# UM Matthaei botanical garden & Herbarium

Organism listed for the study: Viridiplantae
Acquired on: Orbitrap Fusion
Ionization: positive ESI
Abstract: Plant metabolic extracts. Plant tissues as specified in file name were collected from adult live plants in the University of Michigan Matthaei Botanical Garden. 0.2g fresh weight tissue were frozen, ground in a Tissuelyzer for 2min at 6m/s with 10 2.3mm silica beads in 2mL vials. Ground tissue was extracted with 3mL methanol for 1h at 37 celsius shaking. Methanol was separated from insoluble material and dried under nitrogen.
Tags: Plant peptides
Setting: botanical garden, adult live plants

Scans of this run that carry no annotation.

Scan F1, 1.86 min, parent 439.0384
96.9222:100 185.0421:8 203.0527:10 365.1054:77 381.0793:20

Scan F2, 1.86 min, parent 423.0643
185.0421:11 203.0526:15 365.1053:100

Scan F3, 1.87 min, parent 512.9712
112.8962:11 203.0513:3 241.0796:3 365.1057:27 366.3224:2 381.0792:100

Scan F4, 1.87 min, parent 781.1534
96.9223:83 365.1056:100 381.0792:46 439.0384:25

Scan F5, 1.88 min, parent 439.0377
96.9223:100 112.0510:69 185.0420:7 203.0524:11 244.0933:7 365.1057:80 380.0228:3 381.0798:26

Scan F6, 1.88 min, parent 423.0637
112.0509:10 120.0814:3 163.1235:3 185.0421:8 196.0648:3 203.0532:11 365.1057:100

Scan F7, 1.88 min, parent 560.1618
185.0422:9 203.0528:13 218.0459:26 365.1056:100

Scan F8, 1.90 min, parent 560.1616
152.0569:16 153.0602:4 185.0422:8 203.0528:14 218.0459:27 365.1057:100

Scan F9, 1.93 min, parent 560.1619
185.0421:10 203.0527:13 218.0458:26 278.0541:2 365.1056:100

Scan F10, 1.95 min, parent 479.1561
86.0970:3 121.0649:5 132.1020:5 136.0619:49 138.0915:3 152.0569:100 196.0634:3 220.0834:2 236.0778:5 268.1040:77 282.0840:11 284.1004:8 316.9894:2 395.6990:2

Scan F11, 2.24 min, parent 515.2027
81.8704:1 85.9215:1 249.8170:1 258.0763:2 298.1071:1 341.1488:11 344.8010:1 386.1233:2 432.1276:7 435.1231:1 458.1440:2 469.1982:13 472.1606:3 515.2028:100

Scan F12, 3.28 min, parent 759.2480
62.8980:5 64.9848:6 163.0403:7 181.0846:6 242.1767:7 381.0883:16 383.1323:7 385.1394:7 397.1119:24 398.1126:15 399.0230:8 399.1077:100 745.9297:11
